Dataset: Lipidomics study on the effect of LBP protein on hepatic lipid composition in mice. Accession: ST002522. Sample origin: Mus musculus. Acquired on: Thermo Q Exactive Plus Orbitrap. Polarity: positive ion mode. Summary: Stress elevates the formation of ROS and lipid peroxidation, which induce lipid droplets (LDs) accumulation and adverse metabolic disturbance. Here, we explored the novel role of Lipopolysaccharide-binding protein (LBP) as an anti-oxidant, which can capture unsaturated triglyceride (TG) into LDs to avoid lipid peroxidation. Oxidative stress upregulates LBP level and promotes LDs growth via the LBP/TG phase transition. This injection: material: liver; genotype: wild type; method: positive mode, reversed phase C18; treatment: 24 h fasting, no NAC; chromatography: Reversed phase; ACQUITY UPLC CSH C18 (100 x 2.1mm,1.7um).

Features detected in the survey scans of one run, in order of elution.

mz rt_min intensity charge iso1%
1554.050 8.75 3.7e7 1 94
1598.112 8.75 1.5e7 1 93
790.536 8.77 7.2e8 1 51
1580.066 8.77 2.2e7 1 110
834.598 8.77 2.1e7 - -
577.518 8.77 1.9e7 1 38
1549.100 8.79 4.6e7 1 47
1540.130 8.79 3.5e7 1 108
1522.080 8.80 2.6e7 1 97
758.568 8.84 5.1e9 1 46
1516.127 8.84 3.6e8 1 95
820.583 8.90 9.1e7 1 49
1542.142 8.92 7.0e7 1 99
1568.156 8.94 1.7e7 1 94
730.540 8.96 4.2e7 1 54
740.521 8.97 1.4e9 1 46
1480.035 8.97 1.1e8 1 93
1498.082 8.97 5.4e7 1 95
1524.097 8.97 3.1e7 1 83
1194.816 8.99 8.5e7 1 94
599.503 8.99 2.3e7 1 47
792.587 9.01 2.8e7 1 47
1506.050 9.03 4.0e7 1 100
720.553 9.03 3.7e7 1 36
812.542 9.03 2.2e7 1 51
717.590 9.03 1.9e7 1 47
796.583 9.05 4.5e7 1 53
766.536 9.07 1.0e9 1 48
1532.066 9.07 5.5e7 1 102
818.604 9.07 2.5e7 1 50
625.519 9.07 1.4e7 1 58
808.583 9.08 4.5e8 1 52
1550.112 9.10 2.3e7 1 83
656.525 9.12 6.6e7 - -
753.613 9.12 4.9e7 1 46
792.550 9.12 2.7e7 1 45
784.583 9.14 1.5e9 1 48
766.573 9.14 5.6e7 1 47
1568.159 9.14 3.3e7 1 89
1500.097 9.16 2.4e7 1 101
1482.050 9.16 2.0e7 1 85
716.521 9.17 9.7e8 1 44
748.527 9.17 1.2e8 1 48
746.569 9.17 7.5e7 1 49
606.509 9.17 6.8e7 1 38
1432.035 9.17 5.8e7 1 82
575.502 9.17 2.4e7 1 43
796.583 9.22 3.9e8 1 51
778.537 9.22 1.1e8 1 49
742.537 9.26 5.2e8 1 45
774.542 9.26 3.3e7 1 44
630.509 9.26 3.3e7 1 38
822.599 9.26 2.7e7 1 45
1484.065 9.26 1.6e7 1 81
706.540 9.29 1.9e8 1 48
806.568 9.31 8.2e7 1 48
682.540 9.31 2.2e7 1 44
680.524 9.31 1.4e7 1 51
768.588 9.33 1.9e8 1 52
656.524 9.36 7.5e7 1 45
732.555 9.36 5.9e7 1 51
637.479 9.36 2.6e7 1 47
632.524 9.38 4.5e8 1 44
615.498 9.38 2.4e7 1 48
772.583 9.40 4.1e8 1 48
766.537 9.40 2.3e8 1 47
794.604 9.40 1.9e8 1 50
810.599 9.43 1.4e8 1 50
1600.129 9.43 1.4e7 1 100
208.647 9.45 4.3e7 2 15
208.897 9.45 2.3e7 - -
834.599 9.47 3.8e9 1 53
1668.191 9.47 1.3e8 1 102
208.653 9.47 2.5e7 2 14
860.614 9.50 3.2e7 1 58
834.672 9.50 2.1e7 - -
1558.118 9.50 2.0e7 1 94
632.524 9.52 3.2e8 1 42
724.527 9.52 2.1e8 1 43
792.552 9.52 2.9e7 1 57
615.498 9.52 1.5e7 - -
924.594 9.54 4.1e7 1 57
856.580 9.54 1.8e7 1 53
744.588 9.54 1.5e7 1 59
682.540 9.56 1.3e9 1 48
754.537 9.56 1.1e8 1 49
337.273 9.56 4.2e7 1 25
665.513 9.56 3.1e7 1 47
687.495 9.56 2.9e7 1 48
768.552 9.56 2.8e7 1 51
710.572 9.56 1.9e7 1 53
750.542 9.57 6.9e7 1 52
734.568 9.61 2.4e9 1 45
1468.128 9.61 6.6e7 1 82
1568.160 9.61 2.2e7 1 95
731.606 9.63 2.5e8 1 44
1494.143 9.66 4.8e7 1 86
658.540 9.66 1.6e7 1 48
610.184 9.68 1.8e7 1 60
820.584 9.68 1.5e7 1 48
760.584 9.72 4.2e9 1 47
1520.160 9.72 2.0e8 1 96
1570.176 9.77 9.2e7 1 103
1552.129 9.77 2.5e7 1 90
810.599 9.79 2.8e9 1 51
1620.191 9.79 9.8e7 1 105
202.647 9.79 3.1e7 2 14
202.653 9.79 1.8e7 2 15
202.897 9.79 1.5e7 - -
1602.144 9.81 7.2e7 1 100
1584.097 9.83 9.2e7 1 103
792.553 9.85 1.3e9 1 50
836.614 9.85 1.0e8 1 59
651.534 9.85 1.6e7 1 40
538.519 9.88 1.3e8 1 38
520.508 9.88 7.3e7 1 35
900.594 9.88 4.4e7 1 57
582.508 9.88 1.8e7 1 40
782.568 9.90 2.6e7 1 55
806.568 9.90 1.9e7 1 54
658.540 9.92 6.7e8 1 45
337.273 9.92 2.8e7 1 23
641.514 9.92 2.3e7 1 46
1578.144 9.95 2.8e7 1 117
1596.191 9.95 2.7e7 1 100
768.553 9.95 2.6e7 - -
684.556 9.97 9.9e7 1 50
786.599 9.99 4.3e9 1 49
1572.191 9.99 2.0e8 1 98
663.453 10.03 9.2e7 1 48
680.480 10.03 5.3e7 1 47
764.573 10.05 2.8e7 1 52
718.537 10.06 9.9e7 1 46
848.614 10.06 3.1e7 1 57
808.581 10.06 2.3e7 1 52
608.524 10.08 1.2e8 1 40
1554.144 10.10 3.8e7 1 89
768.553 10.15 2.0e9 1 48
1536.098 10.15 2.4e8 1 97
627.535 10.15 3.4e7 1 46
568.565 10.15 2.9e7 1 42
1562.114 10.19 1.4e7 1 85
794.568 10.20 6.6e7 1 55
634.540 10.22 2.1e9 1 43
617.514 10.22 1.1e8 1 40
337.273 10.22 8.5e7 1 23
599.503 10.22 3.3e7 1 45
639.495 10.24 6.1e7 1 41
748.585 10.24 2.2e7 1 44
836.614 10.25 1.7e8 1 55
745.620 10.25 2.6e7 1 42
812.614 10.29 7.2e8 1 52
540.534 10.29 1.9e7 1 36
710.571 10.31 5.0e7 1 56
794.605 10.31 1.6e7 1 54
774.599 10.32 7.9e7 1 48
1512.097 10.32 2.2e7 1 102
744.553 10.34 8.7e8 1 45
776.558 10.34 6.0e7 1 54
1488.097 10.34 4.2e7 1 97
752.557 10.35 6.9e7 1 46
603.534 10.35 1.8e7 1 41
824.615 10.37 1.2e8 1 50
720.590 10.37 9.8e7 1 42
806.568 10.37 5.1e7 1 52
608.525 10.39 4.1e7 1 42
746.604 10.41 1.4e8 1 47
658.540 10.44 9.5e8 1 47
663.495 10.44 8.6e7 1 47
313.273 10.44 3.8e7 1 23
641.514 10.44 2.8e7 1 50
660.553 10.47 3.2e8 1 39
643.529 10.47 1.6e7 1 39
796.620 10.51 5.2e7 1 47
339.289 10.51 4.1e7 1 24
759.573 10.51 2.6e7 - -
684.555 10.52 1.0e9 1 48
689.510 10.52 8.9e7 1 47
667.529 10.52 2.6e7 1 47
778.573 10.52 2.0e7 1 53
705.485 10.52 1.7e7 1 44
712.587 10.54 4.0e7 1 48
794.568 10.56 1.6e8 1 51
800.615 10.57 1.4e8 1 48
770.568 10.61 1.5e8 1 45
838.630 10.61 1.5e8 1 52
862.630 10.61 2.7e7 1 56
622.540 10.61 2.6e7 1 45
575.430 10.63 3.8e7 1 41
684.203 10.65 8.3e7 1 68
710.571 10.66 2.6e7 1 46
752.558 10.68 1.8e8 1 48
782.568 10.70 7.2e7 1 50
778.573 10.70 2.2e7 1 50
772.620 10.72 2.1e7 1 50
762.599 10.78 5.2e8 1 48
686.571 10.78 3.9e8 1 48
691.526 10.78 3.1e7 1 49
784.580 10.78 2.0e7 1 42
669.545 10.78 1.6e7 1 51
785.652 10.79 1.9e8 1 53
639.495 10.79 2.6e7 1 45
634.540 10.81 2.7e8 1 44
758.568 10.81 6.2e7 - -
313.273 10.81 1.8e7 1 25
617.514 10.81 1.4e7 1 39
759.636 10.83 3.3e8 1 50
660.556 10.85 6.1e8 1 44
665.511 10.85 3.0e7 1 48
643.529 10.85 2.7e7 1 47
339.288 10.86 2.2e7 1 23
788.615 10.88 1.4e9 1 48
754.574 10.88 1.7e7 1 40
796.583 10.91 1.4e8 1 51
811.666 10.93 5.3e8 1 54
838.630 10.93 5.0e7 1 53
712.586 10.93 2.7e7 1 48
1204.775 10.93 1.5e7 1 75
833.649 10.95 1.5e7 1 49
785.652 10.97 7.5e7 - -
814.630 11.01 9.6e7 1 51
615.494 11.04 2.8e8 1 41
575.502 11.04 1.1e8 1 42
631.469 11.04 2.2e7 1 43
1208.000 11.04 1.8e7 1 92
610.540 11.06 1.7e9 1 40
313.273 11.06 1.0e8 1 20
593.514 11.06 2.7e7 1 49
566.549 11.08 1.7e8 1 44
548.539 11.08 1.1e8 1 42
588.532 11.08 1.7e7 1 37
640.623 11.13 1.8e7 1 39
636.556 11.14 2.9e9 1 43
601.518 11.14 1.2e8 1 44
337.273 11.14 1.1e8 1 25
339.288 11.14 1.1e8 1 24
619.529 11.14 9.4e7 1 42
641.510 11.16 2.7e8 1 46
657.485 11.16 2.4e7 1 40
746.568 11.21 8.7e7 1 49
712.587 11.23 3.3e7 1 48
660.556 11.23 2.8e7 1 41
796.584 11.25 4.3e7 1 50
618.582 11.25 1.4e7 1 44
686.571 11.28 1.0e8 1 48
664.583 11.28 1.7e7 - -
691.526 11.28 1.7e7 1 49
799.667 11.35 1.2e8 1 50
644.597 11.36 1.4e7 1 52
662.571 11.40 1.5e8 1 45
667.526 11.40 3.5e7 1 43
773.652 11.42 9.0e7 1 49
804.589 11.46 3.0e7 1 53
780.589 11.48 3.2e7 1 48
596.597 11.50 1.3e8 1 43
748.620 11.50 1.5e7 1 48
686.571 11.61 2.1e8 1 47
691.526 11.61 5.1e7 1 48
714.602 11.61 2.4e7 1 50
712.587 11.61 2.3e7 1 54
824.651 11.63 1.7e7 1 51
624.556 11.65 2.5e7 1 42
688.586 11.69 1.4e8 1 47
758.221 11.69 7.1e7 1 74
693.541 11.69 4.1e7 1 47
716.618 11.69 1.4e7 1 49
650.572 11.71 1.4e7 1 44
603.461 11.77 3.9e7 1 40
648.519 11.77 1.7e7 1 43
780.589 11.79 2.8e7 1 50
835.664 11.86 6.9e7 1 51
972.732 11.86 1.6e7 1 63
1626.358 11.88 3.3e7 1 113
790.631 11.88 2.4e7 1 48
816.645 11.88 1.8e7 1 52
813.683 11.90 2.2e9 1 53
203.417 11.90 2.3e7 2 14
203.424 11.90 1.6e7 2 14
787.667 11.96 1.1e9 1 51
662.571 11.96 5.6e8 1 44
341.304 11.96 2.8e7 1 21
645.545 11.96 2.2e7 1 46
667.526 11.96 2.0e7 1 49
612.555 11.98 2.9e8 1 40
577.518 11.98 2.9e7 1 41
313.273 11.98 2.2e7 1 22
688.585 11.98 1.8e7 1 53
617.511 12.00 4.9e7 1 40
809.649 12.00 3.0e7 1 51
638.571 12.06 7.8e8 1 44
643.526 12.06 1.4e8 1 44
339.288 12.06 9.0e7 1 25
603.534 12.06 4.7e7 1 45
621.545 12.06 1.7e7 1 41
1264.063 12.06 1.4e7 1 93
659.501 12.07 1.6e7 1 45
664.587 12.20 1.8e8 1 46
620.597 12.20 8.0e7 1 44
669.542 12.20 3.3e7 1 48
602.587 12.20 3.2e7 1 43
337.273 12.20 1.8e7 1 24
341.304 12.20 1.7e7 1 24
642.579 12.20 1.4e7 1 41
594.581 12.23 1.1e8 1 41
576.570 12.23 4.9e7 1 43
616.564 12.25 1.9e7 1 36
463.447 12.27 1.9e7 1 30
832.662 12.27 1.4e7 1 59
810.681 12.29 5.3e7 1 51
815.698 12.31 4.1e7 1 51
646.613 12.33 2.7e8 1 46
628.602 12.33 9.6e7 1 48
668.594 12.33 4.3e7 1 49
747.733 12.33 1.8e7 1 54
784.665 12.35 5.2e7 1 52
789.683 12.37 1.9e7 1 57
620.597 12.39 4.1e7 1 43
602.587 12.39 1.5e7 1 47
827.699 12.43 1.5e7 1 51
664.587 12.46 2.5e7 1 44
801.683 12.52 3.9e8 1 51
823.665 12.52 4.7e7 1 52
832.239 12.61 2.5e7 1 82
269.226 12.63 1.5e7 1 22
634.613 12.74 3.9e7 1 45
656.595 12.74 1.5e7 1 46
624.628 12.79 4.1e7 1 44
608.597 12.81 2.1e7 1 43
798.681 12.88 2.7e7 1 52
647.458 12.90 6.4e8 1 46
634.613 12.92 2.6e7 1 42
619.527 12.97 5.7e7 1 40
974.749 12.97 1.6e7 1 62
579.534 12.97 1.4e7 1 36
614.572 12.99 2.3e7 1 39
815.699 13.03 1.3e9 1 52
744.591 13.03 1.8e8 1 52
837.680 13.03 6.7e7 1 57
727.565 13.03 6.5e7 1 54
772.623 13.03 2.2e7 1 60
749.547 13.03 1.6e7 1 55
666.603 13.05 2.1e7 1 44
640.587 13.07 2.5e7 1 43
648.629 13.25 1.0e9 1 47
630.618 13.25 3.8e8 1 46
749.748 13.25 4.6e7 1 56
670.610 13.25 4.5e7 1 48
1318.230 13.25 3.1e7 1 87
735.733 13.25 2.8e7 1 49
1296.249 13.27 5.0e7 1 99
1270.233 13.31 1.6e7 1 101
1292.215 13.31 1.6e7 1 91
622.613 13.33 4.7e8 1 43
604.602 13.33 1.9e8 1 45
644.595 13.33 2.4e7 1 44
723.733 13.33 2.3e7 1 48
1244.218 13.33 1.6e7 1 86
1266.200 13.33 1.5e7 1 90
709.717 13.33 1.4e7 1 47
812.696 13.39 3.7e7 1 52
829.714 13.57 2.9e7 1 49
269.226 13.59 1.1e9 1 22
650.644 13.63 2.6e7 1 48
814.670 13.79 3.2e7 1 58
636.629 13.83 1.6e8 1 46
618.618 13.83 6.0e7 1 46
658.610 13.83 2.8e7 1 45
737.749 13.83 1.5e7 1 54
647.558 13.99 4.4e7 1 43
642.603 13.99 1.7e7 1 41
650.644 14.33 5.3e8 1 46
632.633 14.33 2.0e8 1 47
751.764 14.33 3.0e7 1 52
672.626 14.33 2.8e7 1 45
737.748 14.33 1.7e7 1 51
1300.280 14.33 1.6e7 1 98
1322.262 14.33 1.5e7 1 92
838.691 14.51 2.4e7 - -
817.608 14.53 6.5e7 1 59
788.676 14.53 2.7e7 1 52
812.654 14.54 1.2e9 1 60
795.628 14.54 3.3e8 1 58
840.685 14.54 1.2e8 1 59
940.737 14.62 6.9e7 1 66
269.226 14.66 9.1e7 1 22
914.722 14.66 2.9e7 1 65
990.754 14.66 1.9e7 1 72
814.691 14.69 5.2e7 1 56
762.659 14.73 3.2e7 1 52
864.706 14.75 5.6e7 1 61
664.660 14.77 1.7e7 1 50
966.752 14.88 1.2e8 1 69
994.783 14.88 2.0e7 1 63
888.762 14.88 1.6e7 1 51
1016.769 14.90 2.7e7 1 66
910.745 14.94 1.8e7 1 64
890.722 14.96 8.0e7 1 63
916.737 14.99 2.3e8 1 65
1440.988 14.99 3.7e7 1 94
864.706 15.03 8.1e7 1 58
